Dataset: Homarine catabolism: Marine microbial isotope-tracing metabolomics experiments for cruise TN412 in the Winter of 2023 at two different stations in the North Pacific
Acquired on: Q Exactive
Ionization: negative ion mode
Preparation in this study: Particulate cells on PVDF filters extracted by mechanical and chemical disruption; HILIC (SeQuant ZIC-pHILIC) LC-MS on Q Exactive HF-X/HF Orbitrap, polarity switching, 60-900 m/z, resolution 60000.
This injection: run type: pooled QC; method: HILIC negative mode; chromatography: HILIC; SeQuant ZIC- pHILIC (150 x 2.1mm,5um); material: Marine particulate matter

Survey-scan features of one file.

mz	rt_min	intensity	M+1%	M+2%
157.051	16.78	6.2e4	-	-
159.067	16.78	5.8e4	-	-
81.045	16.78	5.6e4	-	-
124.051	16.78	4.8e4	-	-
90.009	16.78	3.9e4	-	-
97.040	16.78	3.6e4	-	-
137.035	16.78	3.5e4	-	-
78.918	16.78	3.4e4	-	-
133.032	16.79	3.2e4	-	-
113.023	16.79	1.7e4	-	-
117.091	16.81	8.2e4	-	-
116.959	16.81	3.5e4	-	-
188.939	16.81	2.8e4	-	-
61.017	16.84	1.7e5	-	-
136.891	16.84	3.8e4	-	-
72.008	16.84	3.6e4	-	-
199.170	16.84	2.4e4	-	-
274.916	16.88	3.4e4	-	-
166.054	16.89	2.4e5	-	-
192.910	16.89	4.5e4	-	-
74.990	16.89	2.2e4	-	-
61.027	16.91	6.2e4	-	-
252.921	16.91	3.0e4	-	-
93.033	16.92	2.4e5	-	-
224.907	16.92	3.2e4	-	-
61.004	16.95	6.0e4	-	-
87.019	16.97	2.6e4	-	-
156.939	16.98	4.7e4	-	-
112.998	17.00	2.0e4	-	-
82.960	17.03	4.0e4	-	-
118.008	17.03	3.2e4	-	-
158.993	17.03	2.8e4	-	-
192.972	17.05	3.7e4	-	-
107.035	17.06	2.2e5	-	-
132.056	17.06	1.7e5	-	-
120.056	17.06	9.3e4	-	-
148.051	17.06	8.8e4	-	-
105.045	17.06	7.9e4	-	-
123.055	17.06	6.5e4	-	-
131.035	17.06	6.3e4	-	-
118.040	17.06	5.9e4	-	-
136.051	17.06	5.5e4	-	-
98.966	17.06	2.7e4	-	-
109.040	17.08	2.2e5	-	-
91.029	17.08	1.7e5	-	-
68.013	17.08	1.2e5	-	-
92.024	17.08	1.1e5	-	-
82.029	17.08	1.0e5	-	-
145.051	17.08	8.7e4	-	-
82.040	17.08	7.5e4	-	-
134.035	17.08	6.4e4	-	-
95.024	17.08	5.2e4	-	-
122.035	17.08	5.0e4	-	-
224.906	17.08	2.3e4	-	-
94.029	17.08	2.2e4	-	-
71.013	17.11	5.1e4	-	-
166.957	17.11	2.8e4	-	-
107.049	17.11	2.6e4	-	-
61.001	17.13	2.6e5	-	-
152.983	17.13	3.4e4	-	-
215.010	17.17	2.4e4	-	-
93.017	17.19	3.2e4	-	-
112.998	17.19	2.4e4	-	-
143.071	17.21	3.0e4	-	-
114.933	17.22	7.9e4	-	-
61.027	17.22	5.1e4	-	-
157.011	17.22	4.1e4	-	-
280.906	17.24	4.3e4	-	-
96.976	17.24	3.8e4	-	-
178.929	17.24	2.6e4	-	-
123.887	17.24	2.0e4	-	-
151.039	17.25	4.5e4	-	-
191.975	17.27	3.3e4	-	-
116.958	17.28	3.6e4	-	-
141.001	17.30	8.9e4	-	-
134.894	17.30	6.4e4	-	-
61.003	17.30	5.2e4	-	-
114.935	17.30	3.4e4	-	-
210.908	17.30	3.3e4	-	-
117.928	17.31	1.7e5	-	-
78.918	17.31	3.4e4	-	-
61.017	17.33	1.4e5	-	-
188.939	17.33	3.2e4	-	-
61.027	17.35	5.9e4	-	-
96.008	17.35	3.7e4	-	-
112.984	17.35	3.5e4	-	-
256.236	17.35	2.6e4	-	-
148.112	17.36	4.6e4	-	-
118.926	17.36	4.5e4	-	-
166.957	17.36	2.8e4	-	-
195.906	17.36	2.7e4	-	-
136.942	17.38	3.2e4	-	-
99.044	17.38	2.7e4	-	-
136.891	17.38	2.0e4	-	-
182.955	17.39	2.3e4	-	-
101.060	17.41	1.8e5	-	-
82.040	17.41	6.5e4	-	-
81.045	17.41	6.5e4	-	-
131.035	17.41	6.4e4	-	-
162.067	17.41	4.0e4	-	-
121.040	17.41	3.2e4	-	-
186.078	17.41	3.1e4	-	-
165.040	17.41	2.6e4	-	-
107.035	17.42	1.8e5	-	-
91.029	17.42	1.7e5	-	-
132.056	17.42	1.3e5	-	-
65.013	17.42	1.2e5	-	-
92.024	17.42	1.0e5	-	-
121.051	17.42	9.1e4	-	-
120.056	17.42	8.1e4	-	-
136.051	17.42	7.7e4	-	-
105.045	17.42	7.5e4	-	-
134.035	17.42	7.5e4	-	-
133.051	17.42	7.4e4	-	-
163.062	17.42	7.1e4	-	-
148.051	17.42	6.9e4	-	-
130.040	17.42	6.4e4	-	-
90.009	17.42	6.3e4	-	-
122.035	17.42	6.1e4	-	-
118.040	17.42	5.7e4	-	-
169.098	17.42	4.6e4	-	-
175.062	17.42	4.3e4	-	-
171.067	17.42	4.2e4	-	-
212.876	17.42	3.8e4	-	-
124.051	17.42	3.7e4	-	-
93.008	17.42	3.6e4	-	-
94.029	17.42	2.7e4	-	-
109.040	17.44	2.1e5	-	-
68.013	17.44	9.9e4	-	-
145.051	17.44	8.3e4	-	-
123.055	17.44	3.9e4	-	-
108.019	17.44	3.0e4	-	-
99.019	17.44	2.3e4	-	-
94.037	17.44	2.0e4	-	-
73.028	17.46	2.2e5	-	-
86.024	17.46	5.6e4	-	-
82.960	17.46	4.4e4	-	-
138.019	17.47	7.0e4	-	-
157.011	17.49	3.8e4	-	-
98.966	17.49	3.7e4	-	-
212.132	17.50	4.3e4	-	-
142.962	17.50	4.1e4	-	-
213.074	17.52	1.6e5	-	-
118.008	17.52	4.8e4	-	-
234.923	17.52	4.5e4	-	-
146.024	17.52	4.0e4	-	-
165.019	17.53	2.1e5	-	-
61.004	17.53	5.4e4	-	-
106.040	17.57	2.2e5	-	-
199.170	17.57	3.9e4	-	-
123.901	17.60	3.5e4	-	-
106.040	17.66	1.6e5	-	-
256.236	17.66	3.3e4	-	-
123.891	17.66	2.6e4	-	-
210.908	17.67	2.9e4	-	-
102.055	17.69	4.9e4	-	-
107.049	17.71	2.8e4	-	-
195.906	17.72	3.3e4	-	-
172.970	17.72	3.0e4	-	-
136.942	17.72	2.8e4	-	-
134.981	17.74	9.1e4	-	-
106.040	17.75	2.4e5	-	-
173.977	17.75	4.7e4	-	-
87.019	17.75	3.9e4	-	-
226.916	17.75	2.7e4	-	-
114.933	17.77	1.7e5	-	-
194.906	17.77	1.7e5	-	-
134.894	17.77	1.3e5	-	-
99.925	17.77	9.4e4	-	-
61.001	17.79	2.5e5	-	-
61.017	17.79	2.1e5	-	-
136.891	17.79	4.4e4	-	-
188.939	17.79	2.7e4	-	-
142.962	17.80	5.1e4	-	-
98.955	17.80	3.7e4	-	-
234.923	17.80	3.5e4	-	-
118.926	17.82	7.7e4	-	-
99.044	17.82	2.1e4	-	-
143.071	17.83	2.7e4	-	-
240.946	17.83	2.4e4	-	-
156.908	17.85	4.9e4	-	-
304.921	17.85	3.4e4	-	-
222.915	17.88	4.4e4	-	-
239.950	17.90	2.4e4	-	-
134.960	17.91	4.2e4	-	-
115.003	17.91	2.9e4	-	-
61.001	17.93	2.1e5	-	-
272.925	17.93	3.4e4	-	-
182.955	17.93	3.1e4	-	-
215.010	17.94	3.2e4	-	-
282.898	17.94	2.3e4	-	-
150.959	17.94	2.1e4	-	-
190.974	17.96	7.9e4	-	-
93.017	17.96	3.2e4	-	-
96.976	17.96	3.1e4	-	-
166.957	17.96	2.8e4	-	-
256.236	17.98	3.4e4	-	-
114.935	18.01	3.0e4	-	-
123.897	18.01	2.0e4	-	-
113.060	18.02	2.9e4	-	-
172.976	18.04	1.3e5	-	-
250.947	18.04	3.0e4	-	-
138.937	18.04	2.0e4	-	-
214.934	18.05	3.6e4	-	-
123.901	18.05	2.9e4	-	-
61.004	18.07	6.1e4	-	-
116.959	18.07	3.2e4	-	-
72.008	18.09	3.3e4	-	-
115.003	18.09	2.9e4	-	-
192.910	18.12	3.2e4	-	-
188.939	18.12	3.2e4	-	-
199.170	18.14	4.1e4	-	-
150.959	18.14	2.4e4	-	-
65.013	18.15	1.4e5	-	-
91.029	18.15	1.3e5	-	-
132.056	18.15	9.2e4	-	-
95.024	18.15	8.5e4	-	-
82.029	18.15	8.5e4	-	-
61.027	18.15	5.7e4	-	-
86.024	18.15	5.5e4	-	-
82.040	18.15	5.2e4	-	-
93.008	18.15	3.4e4	-	-
165.040	18.15	2.3e4	-	-
141.965	18.17	4.1e4	-	-
145.123	18.17	2.5e4	-	-
234.923	18.18	3.3e4	-	-
304.921	18.18	2.9e4	-	-
181.958	18.18	2.8e4	-	-
134.972	18.18	2.3e4	-	-
107.035	18.22	1.3e5	-	-
188.954	18.22	5.3e4	-	-
90.009	18.23	3.2e4	-	-
174.940	18.23	2.5e4	-	-
143.070	18.25	2.6e4	-	-
180.958	18.26	1.6e5	-	-
93.017	18.26	2.6e4	-	-
61.027	18.28	4.8e4	-	-
112.985	18.28	4.0e4	-	-
61.017	18.29	8.4e4	-	-
145.123	18.29	2.5e4	-	-
165.019	18.31	3.0e4	-	-
158.934	18.34	3.1e4	-	-
264.928	18.34	2.7e4	-	-
174.974	18.36	4.3e4	-	-
61.006	18.36	3.5e4	-	-
339.904	18.36	2.8e4	-	-
199.170	18.36	2.8e4	-	-
93.033	18.39	2.5e5	-	-
136.940	18.39	7.8e4	-	-
112.998	18.39	4.7e4	-	-
74.990	18.39	2.3e4	-	-
61.002	18.41	1.8e5	-	-
280.906	18.41	5.1e4	-	-
72.008	18.41	3.2e4	-	-
98.955	18.42	4.6e4	-	-
250.948	18.42	3.3e4	-	-
242.904	18.42	2.9e4	-	-
172.970	18.44	4.2e4	-	-
135.970	18.44	2.0e4	-	-
246.930	18.45	6.5e4	-	-
192.972	18.45	4.4e4	-	-
98.966	18.45	3.1e4	-	-
61.027	18.47	6.0e4	-	-
256.236	18.47	3.9e4	-	-
87.019	18.47	3.2e4	-	-
154.959	18.47	3.1e4	-	-
141.966	18.47	2.9e4	-	-
149.962	18.47	2.9e4	-	-
145.123	18.47	2.5e4	-	-
116.959	18.49	3.6e4	-	-
304.921	18.49	3.4e4	-	-
139.937	18.49	2.6e4	-	-
61.017	18.50	1.7e5	-	-
107.035	18.50	5.0e4	-	-
150.959	18.50	2.5e4	-	-
141.001	18.52	8.1e4	-	-
322.919	18.52	3.2e4	-	-
93.017	18.53	3.8e4	-	-
110.939	18.53	3.6e4	-	-
99.044	18.53	2.5e4	-	-
87.044	18.55	1.9e5	-	-
61.037	18.55	3.5e4	-	-
134.960	18.55	2.9e4	-	-
152.917	18.55	2.6e4	-	-
199.170	18.56	3.3e4	-	-
174.941	18.56	2.7e4	-	-
145.097	18.58	5.2e4	-	-
98.955	18.58	3.6e4	-	-
226.916	18.58	3.5e4	-	-
196.932	18.58	3.2e4	-	-
214.080	18.60	1.4e5	-	-
215.010	18.60	3.0e4	-	-
74.990	18.60	3.0e4	-	-
238.949	18.61	8.6e4	-	-
272.924	18.61	3.2e4	-	-
98.966	18.61	2.8e4	-	-
82.960	18.64	4.2e4	-	-
283.629	18.64	3.6e4	-	-
182.955	18.64	2.8e4	-	-
61.027	18.66	6.5e4	-	-
162.959	18.66	5.5e4	-	-
78.918	18.66	3.8e4	-	-
242.904	18.66	3.0e4	-	-
133.032	18.66	2.4e4	-	-
109.040	18.67	2.2e5	-	-
91.029	18.67	1.3e5	-	-
72.008	18.67	4.0e4	-	-
96.008	18.67	3.0e4	-	-
123.908	18.67	2.5e4	-	-
140.965	18.69	2.2e5	-	-
109.941	18.69	5.1e4	-	-
123.861	18.69	2.7e4	-	-
107.049	18.69	2.6e4	-	-
198.956	18.71	7.5e4	-	-
214.934	18.71	4.7e4	-	-
71.013	18.71	4.2e4	-	-
112.985	18.74	2.8e4	-	-
61.017	18.75	2.3e5	-	-
188.939	18.77	3.1e4	-	-
122.967	18.78	6.9e4	-	-
256.947	18.80	5.3e4	-	-
139.937	18.80	3.7e4	-	-
61.002	18.83	2.0e5	-	-
61.007	18.83	3.9e4	-	-
166.957	18.83	3.5e4	-	-
338.896	18.83	2.5e4	-	-
186.933	18.86	4.8e4	-	-
250.948	18.88	3.1e4	-	-
174.940	18.88	3.0e4	-	-
304.921	18.88	2.3e4	-	-
264.928	18.89	2.8e4	-	-
184.938	18.91	9.7e4	-	-
61.027	18.91	6.5e4	-	-
146.024	18.91	4.1e4	-	-
206.952	18.92	6.3e4	-	-
194.930	18.92	2.9e4	-	-
199.170	18.94	3.0e4	-	-
61.036	18.96	8.1e4	-	-
72.008	18.96	3.1e4	-	-
158.934	18.96	2.9e4	-	-
98.966	18.96	2.9e4	-	-
82.960	18.96	2.6e4	-	-
149.962	18.96	2.5e4	-	-
114.935	18.96	2.3e4	-	-
200.911	18.96	2.3e4	-	-
134.894	18.97	4.2e4	-	-
141.965	18.97	3.4e4	-	-
154.959	18.99	3.8e4	-	-
134.960	18.99	3.7e4	-	-
90.009	18.99	2.3e4	-	-
213.074	19.00	1.2e5	-	-
214.934	19.00	4.4e4	-	-
139.937	19.05	3.1e4	-	-
191.975	19.07	2.7e4	-	-
340.847	19.11	5.6e4	-	-
249.877	19.14	9.8e4	-	-
278.872	19.14	7.6e4	-	-
61.027	19.14	7.1e4	-	-
318.915	19.14	4.4e4	-	-
96.976	19.14	2.8e4	-	-
300.854	19.16	2.0e5	19	-
260.861	19.16	1.8e5	25	-
61.017	19.16	1.7e5	-	-
271.859	19.16	6.5e4	-	-
288.846	19.16	4.7e4	-	-
167.927	19.16	4.5e4	-	-
313.844	19.16	4.4e4	-	-
402.792	19.16	3.8e4	-	-
276.848	19.16	3.3e4	-	-
334.830	19.16	3.1e4	-	-
78.958	19.18	2.1e5	-	-
138.931	19.18	1.9e5	-	-
280.860	19.18	1.0e5	-	-
260.868	19.18	7.4e4	-	-
146.920	19.18	5.5e4	-	-
294.850	19.18	5.0e4	-	-
318.852	19.18	4.9e4	-	-
276.839	19.18	4.6e4	-	-
358.844	19.18	3.6e4	-	-
78.918	19.18	3.2e4	-	-
98.955	19.18	3.0e4	-	-
478.791	19.19	8.6e4	-	-
240.896	19.19	6.9e4	-	-
115.003	19.19	3.4e4	-	-
322.848	19.19	2.2e4	-	-
282.856	19.21	1.0e5	-	-
500.774	19.21	5.4e4	-	-
257.865	19.21	3.8e4	-	-
143.071	19.21	3.3e4	-	-
320.851	19.21	3.1e4	-	-
360.844	19.21	2.8e4	-	-
68.013	19.22	7.5e4	-	-
316.831	19.22	3.6e4	-	-
117.018	19.24	4.8e4	-	-
139.930	19.27	3.9e4	-	-
120.056	19.29	5.9e4	-	-
148.051	19.29	5.5e4	-	-
150.066	19.29	3.1e4	-	-
87.044	19.30	2.0e5	-	-
123.910	19.32	2.6e4	-	-
